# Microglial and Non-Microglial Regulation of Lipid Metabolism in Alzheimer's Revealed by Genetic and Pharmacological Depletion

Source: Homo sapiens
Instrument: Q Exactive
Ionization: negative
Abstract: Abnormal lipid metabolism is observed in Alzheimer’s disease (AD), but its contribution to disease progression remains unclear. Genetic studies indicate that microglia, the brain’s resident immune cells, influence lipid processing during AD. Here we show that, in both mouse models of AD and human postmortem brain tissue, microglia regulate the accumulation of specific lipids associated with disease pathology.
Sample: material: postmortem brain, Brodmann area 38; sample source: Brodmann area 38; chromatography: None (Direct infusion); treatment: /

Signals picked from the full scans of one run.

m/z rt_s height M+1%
709.434 225 3.3e5 -
820.846 225 1.8e5 18
796.537 225 1.2e5 41
711.431 225 1.1e5 24
575.439 225 1.0e5 36
837.574 225 8.7e4 33
762.500 225 7.7e4 72
682.584 225 6.3e4 -
765.561 225 6.1e4 -
760.941 225 6.1e4 -
749.526 225 5.9e4 -
748.469 225 1.2e5 -
780.511 225 1.0e5 -
794.563 225 8.1e4 -
850.516 225 6.4e4 -
858.921 232 7.6e4 -
859.524 235 5.9e4 -
